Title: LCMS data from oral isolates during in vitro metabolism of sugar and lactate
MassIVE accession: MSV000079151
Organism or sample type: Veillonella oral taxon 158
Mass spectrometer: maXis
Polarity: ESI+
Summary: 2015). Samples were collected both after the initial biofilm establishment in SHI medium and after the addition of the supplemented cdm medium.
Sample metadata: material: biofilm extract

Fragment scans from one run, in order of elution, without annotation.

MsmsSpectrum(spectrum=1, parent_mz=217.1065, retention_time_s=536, mz=np.array([108.0868,118.0842,125.9847,135.1038,137.9898,142.9500,155.0181,170.0834,175.0505,176.9753,177.9589,189.0433,191.1478,195.0055,197.8281,202.0972,206.0918,208.0306,217.1063]), height=np.array([107,92,116,85,109,59,55,96,121,131,81,77,48,74,114,127,156,90,999]))

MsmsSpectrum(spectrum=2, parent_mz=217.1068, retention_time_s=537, mz=np.array([48.0373,100.9964,121.1029,131.0017,133.9681,154.0927,166.0149,167.0319,174.9874,175.9971,177.0363,191.1864,193.9786,195.0139,196.0491,205.0105,217.1056]), height=np.array([76,67,54,68,50,115,61,73,84,70,79,58,87,40,73,117,999]))

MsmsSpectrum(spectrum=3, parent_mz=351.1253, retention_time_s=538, mz=np.array([93.0682,104.9138,106.0871,184.0744,190.9498,209.9381,219.9335,237.0722,243.2062,282.9227,290.1317,295.0952,295.1875,303.1736,305.8894,306.9101,311.1854,312.9116,319.9921,336.3248,349.1821,351.1227]), height=np.array([391,378,479,459,412,405,432,358,425,344,419,391,412,364,398,472,364,391,351,398,797,999]))

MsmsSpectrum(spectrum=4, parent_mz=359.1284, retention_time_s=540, mz=np.array([122.0575,154.0309,167.9945,172.1172,187.0079,189.1282,193.9537,210.9804,244.0782,260.0558,260.2837,277.2275,297.1501,315.1335,317.0512,319.9566,320.9077,321.9925,340.3271,357.1436,357.2055,359.1268]), height=np.array([43,120,42,95,121,53,46,55,57,43,53,52,45,43,46,53,44,53,45,120,48,999]))

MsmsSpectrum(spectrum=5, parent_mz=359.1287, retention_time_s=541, mz=np.array([116.0518,172.1155,173.1183,187.0108,205.0819,220.0872,227.0801,228.0850,245.0971,248.1004,258.9114,273.1899,278.2858,332.9514,333.2529,334.9335,336.0051,338.0438,341.1685,357.1424,357.2097,359.1249]), height=np.array([124,112,42,103,33,51,39,45,35,36,46,56,33,38,34,44,38,45,38,189,77,999]))

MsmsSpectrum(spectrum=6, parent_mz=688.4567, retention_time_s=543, mz=np.array([116.0516,118.0519,154.0286,172.1125,207.0331,314.3357,332.8787,339.1717,352.3190,353.3174,359.1269,359.2203,360.1310,475.8724,482.8134,498.9200,532.0774,540.8446,617.0319,624.6039,647.6473,675.3476]), height=np.array([121,126,110,187,108,117,121,115,426,121,999,108,329,112,121,115,146,132,110,110,117,108]))

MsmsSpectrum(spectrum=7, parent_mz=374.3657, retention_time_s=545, mz=np.array([132.0654,162.9141,167.9851,198.0047,250.9486,252.0754,265.1287,269.3104,272.9433,275.1407,279.8283,286.9306,293.6920,293.9444,308.9953,312.3265,313.3217,320.9863,330.0092,372.2152,372.3496,374.3618]), height=np.array([78,73,78,85,73,96,101,98,87,113,78,73,103,72,80,255,176,118,73,82,73,999]))

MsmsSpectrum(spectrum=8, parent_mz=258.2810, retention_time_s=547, mz=np.array([97.1007,128.9620,137.9735,149.0578,170.1796,173.9728,178.0175,183.1118,199.0618,199.1657,203.0435,205.1873,212.2051,218.9814,220.0104,234.9597,239.0714,244.0917,254.8954,255.9800,256.2475,258.2797]), height=np.array([293,261,337,185,163,250,277,277,277,255,195,195,250,261,271,239,271,337,320,288,228,999]))

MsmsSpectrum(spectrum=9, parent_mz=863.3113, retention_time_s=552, mz=np.array([189.0462,204.9708,242.2821,243.2825,332.9405,371.9580,537.1577,539.9985,558.0251,559.0082,564.9006,621.7325,622.0282,623.0361,658.4037,671.3919,673.2032,675.6426,702.3723,762.8906,815.8513,837.1520]), height=np.array([57,46,628,92,39,50,41,49,46,40,40,38,999,195,37,50,38,40,42,43,51,50]))

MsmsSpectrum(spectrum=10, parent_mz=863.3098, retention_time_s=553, mz=np.array([146.9804,184.0742,242.2836,243.2883,303.1392,338.2597,383.0475,388.8143,469.2619,559.8743,592.8477,622.0275,623.0309,637.0602,644.0464,719.7680,743.3332,775.0760,816.9772,820.7815,860.4651,861.4527]), height=np.array([55,66,515,93,64,45,82,48,66,46,52,999,188,52,53,63,57,47,53,52,50,53]))

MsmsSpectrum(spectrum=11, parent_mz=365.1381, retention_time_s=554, mz=np.array([122.0707,128.9484,179.0546,188.9395,191.1067,197.1626,237.9526,244.9226,249.9533,257.1882,261.2189,261.9303,278.9036,279.1529,281.0781,285.9269,287.1396,288.9534,321.2752,328.0345,363.2498,365.1350]), height=np.array([152,92,99,101,112,99,105,107,98,90,90,96,99,103,90,108,112,119,90,94,154,999]))

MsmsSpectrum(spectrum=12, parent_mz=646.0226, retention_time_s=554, mz=np.array([249.9659,270.8791,300.2906,302.1140,305.0757,323.1900,327.2312,336.1911,352.9544,356.7784,365.1361,366.1353,501.2119,525.1225,543.2262,565.4398,579.1752,593.8753,602.2806,602.7105,638.3919,644.0126]), height=np.array([72,105,85,88,82,84,72,88,84,84,149,134,79,82,99,81,79,81,85,84,78,999]))

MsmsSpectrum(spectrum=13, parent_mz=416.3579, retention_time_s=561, mz=np.array([100.0765,102.0908,103.0912,125.0728,161.1029,184.9449,186.1241,214.1273,223.9509,225.9718,239.1606,244.1725,256.2629,257.2667,301.2155,309.1632,329.9512,331.1887,384.9271,402.6703,414.2521,416.3548]), height=np.array([29,98,26,32,30,28,30,29,31,28,34,32,552,197,29,27,29,28,26,32,27,999]))

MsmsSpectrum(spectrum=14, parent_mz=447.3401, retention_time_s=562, mz=np.array([103.0570,105.0711,119.0010,121.0658,146.0602,173.0736,223.2152,230.0016,234.9415,264.2643,264.9538,274.1118,289.9558,307.0534,325.2758,327.2814,328.2786,333.8963,387.1484,389.2265,423.2134,447.3361]), height=np.array([62,115,65,97,65,58,89,62,64,61,70,59,65,61,69,372,110,67,60,58,56,999]))

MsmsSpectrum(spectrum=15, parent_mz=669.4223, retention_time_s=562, mz=np.array([100.9525,183.0984,199.0956,232.1010,258.9275,270.9742,276.9330,324.8416,366.1849,399.1992,400.1987,442.8172,460.5256,520.8809,543.2821,579.0078,580.2632,595.9240,631.8820,661.1028,661.8860,669.4164]), height=np.array([88,69,64,64,64,76,92,79,86,86,67,76,95,72,66,73,67,102,73,99,80,999]))

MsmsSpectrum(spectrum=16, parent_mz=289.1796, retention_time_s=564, mz=np.array([133.1012,135.0753,147.1151,148.0512,157.0916,169.0210,170.0757,180.9798,194.1118,215.0587,222.9396,228.9252,230.0800,231.0046,233.1238,249.1265,265.9102,278.1397,287.1599,287.2274,287.3135,289.1781]), height=np.array([129,120,115,125,118,127,120,118,111,143,125,161,113,120,141,150,118,127,118,129,143,999]))

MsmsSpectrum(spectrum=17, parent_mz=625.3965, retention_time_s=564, mz=np.array([119.0183,215.0732,247.9321,254.9240,290.9265,331.9533,353.9528,393.9680,395.9663,413.9873,415.9722,455.9921,456.9891,475.9988,476.9868,477.9943,540.0037,541.0011,558.0070,622.0275,623.0304,625.3914]), height=np.array([33,33,47,40,44,33,40,66,35,88,64,55,34,57,33,46,140,39,68,999,354,175]))

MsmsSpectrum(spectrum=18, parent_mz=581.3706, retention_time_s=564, mz=np.array([200.2007,231.0863,262.0981,284.0757,301.9518,308.9849,309.1840,310.1882,311.2243,312.3272,315.1761,320.2202,346.2528,419.0150,471.8176,500.1388,538.9118,542.2897,543.3138,577.3901,579.3025,581.3625]), height=np.array([90,96,81,90,76,75,183,133,86,106,95,80,108,81,106,76,80,108,96,91,98,999]))

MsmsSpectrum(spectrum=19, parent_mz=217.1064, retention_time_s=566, mz=np.array([97.9968,100.0049,113.9664,120.0758,128.9484,135.0044,135.0738,142.0189,151.1107,164.1178,164.9756,165.0625,165.1136,183.0876,185.2292,186.9668,189.1036,193.0042,193.0927,214.9156,215.0236,217.1055]), height=np.array([84,80,63,73,63,83,99,109,75,96,102,54,90,73,80,67,119,87,75,78,64,999]))

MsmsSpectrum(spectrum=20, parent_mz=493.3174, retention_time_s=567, mz=np.array([101.9467,121.0657,153.9817,155.0649,192.9987,204.0872,205.0922,215.0878,277.0851,277.1779,294.2399,295.2512,297.9123,317.2179,367.9157,384.1553,442.2057,448.8976,469.2488,476.3370,480.0100,493.3108]), height=np.array([92,114,105,121,130,128,105,92,92,130,119,197,97,97,96,96,114,128,101,139,106,999]))

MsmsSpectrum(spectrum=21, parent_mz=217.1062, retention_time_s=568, mz=np.array([157.0094,176.0237,177.0099,191.2004,194.1340,199.1321,203.8753,217.1042]), height=np.array([71,75,73,74,46,84,62,999]))

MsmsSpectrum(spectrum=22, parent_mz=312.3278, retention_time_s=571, mz=np.array([111.1141,116.0666,139.1377,164.1101,171.1362,188.0677,197.1346,199.9106,207.0588,243.0791,248.0031,249.0793,249.9155,253.1412,268.3040,273.1766,276.9957,294.3185,298.1424,301.1085,310.3190,312.3247]), height=np.array([72,125,53,86,101,81,108,79,67,62,91,93,89,106,122,94,76,94,69,89,89,999]))

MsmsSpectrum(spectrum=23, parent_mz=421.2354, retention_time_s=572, mz=np.array([146.9819,149.0262,152.0859,221.0535,233.0325,238.9636,268.8519,271.2754,285.1197,296.2040,300.9358,321.1447,333.1800,341.2051,363.2239,368.4273,375.1658,391.3099,395.2171,402.1991,419.3611,421.2328]), height=np.array([87,73,87,121,87,83,97,78,71,89,73,106,83,81,71,78,78,77,77,118,148,999]))

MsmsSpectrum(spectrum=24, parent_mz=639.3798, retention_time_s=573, mz=np.array([102.0693,133.0862,144.0778,177.1157,182.0603,188.1059,203.1217,210.1112,257.8140,324.8916,333.2090,365.1345,366.1381,367.1373,377.7374,469.3608,502.1211,610.3480,614.9917,615.6483,637.7187,639.3727]), height=np.array([255,443,243,194,188,219,222,209,237,200,209,802,553,194,197,191,203,425,316,197,228,999]))

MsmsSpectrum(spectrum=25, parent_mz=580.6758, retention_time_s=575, mz=np.array([133.0877,188.0980,217.1218,221.1476,235.8148,238.1401,243.1507,244.1572,265.1606,289.6848,291.2314,324.1928,324.8704,330.9247,464.2531,516.0820,522.6312,538.9629,578.2994,578.6683,579.0087,580.6703]), height=np.array([203,118,121,138,121,136,230,120,160,145,165,136,138,127,120,136,130,161,132,232,230,999]))

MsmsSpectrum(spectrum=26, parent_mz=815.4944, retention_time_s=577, mz=np.array([124.0821,184.0744,185.0777,221.1336,271.9414,434.8709,450.3410,467.1734,488.3217,496.2654,551.3087,744.0334,771.4520,771.9527,778.8697,808.0143,811.6219,812.4606,812.5094,812.9830,813.5052,813.6904]), height=np.array([509,776,509,642,562,482,464,598,482,660,544,544,803,473,500,473,491,571,589,482,999,509]))

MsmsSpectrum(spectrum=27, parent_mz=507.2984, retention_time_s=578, mz=np.array([104.1069,121.0658,124.0755,124.9994,164.1052,184.0730,210.1201,221.1485,237.1338,240.1056,270.1428,309.1949,355.2364,390.2128,441.2357,451.2285,463.5158,478.2809,486.0332,486.1473,505.2986,507.2949]), height=np.array([273,190,200,190,177,483,187,175,182,250,170,177,172,185,185,255,177,172,212,180,245,999]))

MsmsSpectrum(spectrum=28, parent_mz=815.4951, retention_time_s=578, mz=np.array([133.0829,144.0779,177.1053,184.0726,247.2048,287.1668,353.7215,423.9180,492.9505,622.0417,771.4594,772.9669,773.4760,773.9188,778.3996,778.8875,785.5832,813.0233,813.2786,813.4092,813.6868,815.4874]), height=np.array([95,124,122,533,111,93,105,109,107,113,243,109,115,115,113,122,154,95,107,132,107,999]))

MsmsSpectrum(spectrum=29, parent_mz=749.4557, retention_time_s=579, mz=np.array([124.0799,146.1035,221.1384,265.1677,276.1982,291.2457,353.7140,365.1395,406.2864,475.1175,494.2945,505.8655,551.3461,605.6556,678.9316,691.3660,705.4223,705.9241,746.4178,746.4380,746.9658,749.4461]), height=np.array([39,42,40,40,41,47,40,105,48,40,44,46,51,40,44,44,84,57,45,40,67,999]))

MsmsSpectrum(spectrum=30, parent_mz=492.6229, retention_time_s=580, mz=np.array([121.0614,133.0897,147.1180,153.0965,155.0951,177.1108,188.1088,189.0490,245.0972,267.0311,284.1328,304.9159,358.6832,361.2281,401.1783,439.5023,463.2691,467.8847,471.2473,477.1194,477.9544,490.9558]), height=np.array([419,461,419,447,873,719,628,503,412,475,405,440,461,461,573,447,649,426,657,524,517,999]))

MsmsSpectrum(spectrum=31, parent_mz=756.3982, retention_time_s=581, mz=np.array([133.0863,136.0516,221.0447,365.1549,365.7087,452.2220,505.7891,551.6588,600.3771,633.0327,690.8453,706.4178,713.4013,716.4504,716.9312,728.4271,732.7090,734.3691,753.3643,753.5304,753.8986,756.3884]), height=np.array([196,103,109,112,111,109,111,114,139,143,114,130,124,114,124,111,149,118,206,128,118,999]))

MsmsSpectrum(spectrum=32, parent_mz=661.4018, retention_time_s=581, mz=np.array([102.0291,124.0816,135.0067,155.0974,243.1504,247.2038,249.8526,257.2935,310.1948,343.2226,365.1357,397.2891,566.9882,617.3704,617.8538,618.8661,626.2910,658.9062,658.9987,659.3969,659.4352,661.3933]), height=np.array([57,72,62,55,62,61,59,57,56,57,156,63,68,72,125,74,57,105,94,60,65,999]))

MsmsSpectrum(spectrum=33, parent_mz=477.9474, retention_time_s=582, mz=np.array([105.0688,146.0938,207.0244,239.1452,243.1194,251.1220,282.1134,283.9783,304.0996,304.8984,306.6767,333.2128,341.9997,370.9683,375.1967,383.1935,431.1353,454.8923,471.2989,475.9386,476.2645,477.9427]), height=np.array([246,184,150,172,145,170,167,182,153,160,150,162,175,148,160,155,172,219,184,714,288,999]))

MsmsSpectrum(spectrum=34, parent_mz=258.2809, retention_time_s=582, mz=np.array([103.0771,143.0858,149.0603,160.9893,172.0905,197.0061,207.0617,211.9761,218.0723,226.1094,227.0950,229.0788,236.0958,238.2259,243.0853,256.2702,256.3010,258.2786]), height=np.array([49,114,77,103,77,80,89,92,94,51,112,91,99,75,103,89,337,999]))

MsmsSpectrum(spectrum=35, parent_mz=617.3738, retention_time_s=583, mz=np.array([102.0693,219.1080,221.1398,287.1700,292.9216,342.2132,383.2110,403.1058,492.9500,507.8053,527.2818,540.0018,554.2890,569.6689,573.4038,574.3096,580.7899,591.6076,595.3359,614.6593,615.3914,617.3690]), height=np.array([184,132,195,134,136,143,141,141,168,143,138,170,179,150,134,134,138,150,179,266,281,999]))

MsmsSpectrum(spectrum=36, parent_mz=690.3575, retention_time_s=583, mz=np.array([177.1105,247.2046,276.1484,298.1734,320.8686,365.1444,457.1533,488.3170,496.2873,545.9756,557.5784,563.0572,631.3565,645.8809,649.3653,650.3851,654.3856,657.5254,670.8864,687.3381,687.8510,690.3545]), height=np.array([112,116,112,125,125,140,123,135,119,129,133,140,119,123,133,129,138,121,119,186,123,999]))

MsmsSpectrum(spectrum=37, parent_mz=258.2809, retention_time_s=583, mz=np.array([91.0518,131.1066,134.0926,152.1842,158.9228,190.0380,196.1133,210.9892,211.2061,216.0930,219.1139,234.0210,236.1754,256.2603,256.2993,258.2787]), height=np.array([45,76,65,36,81,51,64,61,67,79,64,49,48,84,555,999]))

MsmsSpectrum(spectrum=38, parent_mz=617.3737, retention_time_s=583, mz=np.array([124.0812,155.0727,155.1049,165.0958,188.0979,217.1974,243.1474,246.0920,259.1597,291.2311,303.1738,314.1346,333.2128,366.0172,422.9390,425.9690,429.2531,540.0050,558.0226,614.3506,615.3737,617.3694]), height=np.array([87,76,77,115,95,74,79,76,78,79,95,76,84,74,85,76,80,118,92,96,97,999]))

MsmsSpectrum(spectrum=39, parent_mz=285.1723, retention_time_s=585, mz=np.array([104.9832,118.9969,121.0129,122.0134,122.9903,137.0081,138.9876,145.1008,153.0025,154.0049,155.0215,171.0137,172.0143,184.0665,198.9945,203.0914,204.1011,205.0278,219.0883,221.1027,237.0951,285.1703]), height=np.array([189,164,878,293,173,999,164,112,396,157,189,239,173,114,120,712,112,111,262,407,351,559]))

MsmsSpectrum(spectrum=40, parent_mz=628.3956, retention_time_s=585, mz=np.array([133.0874,165.0843,210.1174,247.2057,265.1620,322.9732,323.1938,323.9763,324.9711,325.1628,325.2117,325.9738,326.1626,326.2163,327.1622,327.2306,328.2308,575.5314,595.3503,595.8607,603.3281,625.9726]), height=np.array([92,100,82,71,91,804,87,366,618,999,109,283,418,121,152,543,117,73,100,74,82,77]))

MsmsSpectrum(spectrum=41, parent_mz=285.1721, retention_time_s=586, mz=np.array([104.9808,118.9966,120.9761,121.0145,122.0123,122.9967,137.0077,138.0069,139.0043,139.0215,139.9920,153.0038,155.0161,167.0090,171.0141,203.0920,204.0880,219.0877,220.0796,221.1017,237.0990,285.1713]), height=np.array([148,261,174,764,131,292,999,171,255,155,123,495,472,108,307,722,191,206,154,420,689,383]))

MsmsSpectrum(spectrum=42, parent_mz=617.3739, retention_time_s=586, mz=np.array([147.1181,165.0857,221.1367,301.8379,321.2355,322.9721,327.2350,341.2165,353.1828,353.2127,360.1284,426.8241,520.7403,539.9846,570.6151,572.0612,581.8561,588.1666,614.3580,614.4071,615.3729,617.3688]), height=np.array([36,51,56,28,59,40,28,54,31,28,26,32,26,34,27,27,26,26,29,29,52,999]))

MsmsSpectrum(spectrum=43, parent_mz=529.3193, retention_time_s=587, mz=np.array([102.0694,121.0614,133.0989,202.9869,204.0914,221.1336,226.1096,256.2614,287.1499,290.2744,336.1913,341.1791,364.1845,389.0067,405.7675,441.2690,443.3408,460.8929,526.6019,526.8069,527.2629,529.3152]), height=np.array([101,111,115,123,115,136,107,263,121,103,111,117,105,103,156,142,107,115,148,136,129,999]))

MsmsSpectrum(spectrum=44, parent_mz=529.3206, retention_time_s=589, mz=np.array([104.1041,121.0657,131.0724,133.0852,166.9755,254.9970,256.2606,257.1499,316.1908,330.1863,369.2263,402.2033,407.2038,421.3034,495.3524,507.2937,518.3176,521.3304,526.6103,527.3047,527.7206,529.3138]), height=np.array([94,89,80,77,79,98,138,91,75,83,77,99,80,91,79,112,87,94,81,160,98,999]))

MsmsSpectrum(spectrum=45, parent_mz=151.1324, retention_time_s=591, mz=np.array([91.0576,93.0721,94.0674,104.0493,105.0566,106.0671,107.0728,107.0878,108.0801,120.0805,121.0824,122.0576,122.0840,122.0993,134.0742,134.0969,135.1048,136.0749,136.1077,148.1098,149.1259,151.1316]), height=np.array([11,12,14,13,24,42,19,13,21,72,19,11,11,12,12,267,999,13,110,12,11,241]))

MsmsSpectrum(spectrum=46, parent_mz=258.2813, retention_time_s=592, mz=np.array([97.9675,110.9695,123.1174,125.1196,135.9357,154.0287,158.9304,201.9985,203.1768,204.9167,219.0992,220.9324,236.1540,240.2762,242.1523,256.1298,256.2975,258.2798]), height=np.array([103,130,65,111,107,107,107,93,77,89,111,158,79,126,61,99,361,999]))

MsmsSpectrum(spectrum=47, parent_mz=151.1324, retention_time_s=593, mz=np.array([91.0579,92.0611,103.0529,104.0087,104.0635,106.0650,108.0837,111.0114,119.0791,120.0809,121.0825,122.0532,122.0949,132.0036,133.0851,134.0963,135.1046,135.1421,135.8800,136.1070,149.1217,151.1306]), height=np.array([22,15,17,16,17,16,19,17,15,70,29,15,31,16,40,368,999,23,16,127,16,290]))

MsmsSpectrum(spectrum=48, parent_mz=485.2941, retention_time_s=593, mz=np.array([133.0874,135.0091,140.0713,188.9614,201.1282,213.0205,243.1164,257.1467,289.0956,336.1729,341.3102,351.1322,399.6808,401.6966,419.1739,419.7649,422.2313,425.2054,455.9245,458.9764,482.2826,485.2894]), height=np.array([67,54,67,70,59,54,60,64,62,64,56,59,78,95,59,56,71,64,57,74,57,999]))

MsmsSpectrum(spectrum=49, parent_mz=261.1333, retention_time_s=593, mz=np.array([116.0538,119.0096,158.0484,158.9680,165.9612,179.1798,183.9692,187.1302,200.9730,219.0992,222.1854,228.0228,230.0226,231.1287,239.0960,239.9246,247.9594,252.1322,257.1467,258.2777,259.2808,261.1319]), height=np.array([68,64,54,52,55,57,65,75,64,75,62,87,52,64,65,50,51,61,57,79,168,999]))

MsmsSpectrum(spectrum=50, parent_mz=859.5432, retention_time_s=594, mz=np.array([107.9711,301.1638,328.2328,331.2142,461.2603,489.7915,494.3740,508.2495,530.9809,560.3358,595.8267,610.1796,615.1401,617.0864,643.9983,697.9908,748.6765,764.7056,844.0760,844.6138,850.5294,859.5388]), height=np.array([99,110,101,142,153,106,95,106,95,181,123,108,93,97,108,160,153,108,97,95,99,999]))

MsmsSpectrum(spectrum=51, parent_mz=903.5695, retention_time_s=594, mz=np.array([162.0541,282.9062,293.9206,320.0564,343.2191,408.9124,412.9508,489.8356,570.1917,573.3468,579.6447,630.6118,641.0750,703.1319,713.2050,768.7891,780.5042,816.4880,821.1578,858.0798,899.6180,903.5601]), height=np.array([114,86,104,90,86,135,94,90,90,135,123,100,94,98,84,86,90,86,88,131,110,999]))

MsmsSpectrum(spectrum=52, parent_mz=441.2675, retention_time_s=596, mz=np.array([171.0686,188.9230,236.1264,252.0753,277.1183,287.1430,288.9196,291.1667,292.9864,335.0463,352.7151,385.2240,397.2575,401.9599,405.3065,410.7415,418.1965,419.3816,430.2185,438.2389,438.7515,441.2619]), height=np.array([68,77,71,66,80,67,94,92,86,70,68,81,99,79,68,67,73,67,75,66,72,999]))

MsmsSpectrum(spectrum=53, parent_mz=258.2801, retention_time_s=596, mz=np.array([132.9864,143.0429,166.9703,192.9573,195.1724,198.0719,232.9324,235.0756,238.0417,240.2730,242.9674,244.0637,253.0115,255.0384,256.1647,256.3015,258.2780]), height=np.array([96,69,102,83,110,100,150,91,116,96,69,71,73,114,60,110,999]))

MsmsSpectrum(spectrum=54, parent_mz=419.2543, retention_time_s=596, mz=np.array([149.0214,171.9757,172.0853,188.9176,199.0899,209.1316,214.9944,227.0981,240.1064,285.1097,290.1387,329.1312,334.1617,338.9811,359.2260,368.9395,379.1895,397.0909,416.7489,417.2447,417.3275,419.2482]), height=np.array([111,140,123,121,101,134,119,101,123,103,99,107,111,140,136,123,103,109,121,130,160,999]))

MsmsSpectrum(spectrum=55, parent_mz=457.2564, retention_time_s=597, mz=np.array([109.0502,123.0622,138.0577,150.0876,164.1057,165.1166,178.1192,179.1278,190.9197,192.1376,202.9017,207.1533,221.1745,236.1581,237.1705,285.1361,286.1444,289.1902,327.2167,380.1200,436.2205,457.2513]), height=np.array([69,66,79,132,95,76,138,77,70,144,66,72,227,239,112,435,220,67,72,69,90,999]))

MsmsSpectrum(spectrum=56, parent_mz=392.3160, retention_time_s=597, mz=np.array([135.0067,147.9253,201.9333,214.9156,261.1256,268.9891,277.0884,291.9789,299.8321,312.3381,313.3449,315.1547,344.9947,348.0993,349.0654,354.9650,355.0062,371.7621,372.7758,387.9081,390.2976,392.3118]), height=np.array([122,120,115,122,138,106,122,115,138,108,167,131,133,110,113,124,110,110,122,176,207,999]))

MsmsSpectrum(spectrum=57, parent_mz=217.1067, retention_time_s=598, mz=np.array([128.9868,135.9611,140.9181,153.0397,162.1275,167.9850,173.0709,174.1145,174.1355,176.9172,177.0628,186.0807,200.2034,217.1040]), height=np.array([83,69,80,84,73,61,102,97,92,83,73,108,78,999]))

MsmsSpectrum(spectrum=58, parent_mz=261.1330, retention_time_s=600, mz=np.array([135.0876,139.8876,141.9761,150.0776,187.1164,192.9516,204.9250,213.1366,219.1049,220.1165,222.1826,228.9702,240.1865,241.2610,256.0085,259.0905,259.1835,259.2125,259.2815,261.1304]), height=np.array([33,81,100,51,48,54,100,88,49,67,57,46,46,68,88,38,57,24,228,999]))

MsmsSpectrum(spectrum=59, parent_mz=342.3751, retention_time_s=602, mz=np.array([158.9253,163.0818,184.9287,204.1026,212.2311,230.2485,241.1004,272.9530,294.9894,295.1877,299.9044,310.3085,313.2146,319.1704,320.0598,320.9328,322.2283,324.3574,339.2229,340.2317,340.3565,342.3725]), height=np.array([77,88,69,69,67,102,74,57,62,84,55,61,78,78,62,80,63,63,73,77,84,999]))

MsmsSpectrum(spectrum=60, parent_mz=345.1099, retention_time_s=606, mz=np.array([113.0589,123.1130,156.1382,157.1451,166.0638,202.9613,217.1534,224.0344,230.2581,258.8378,284.9518,286.3059,303.0872,308.6701,317.1400,322.1391,331.1997,331.2613,342.3827,343.2304,343.3759,345.1068]), height=np.array([19,28,220,25,23,20,19,19,24,24,32,20,27,23,21,27,26,24,32,36,40,999]))
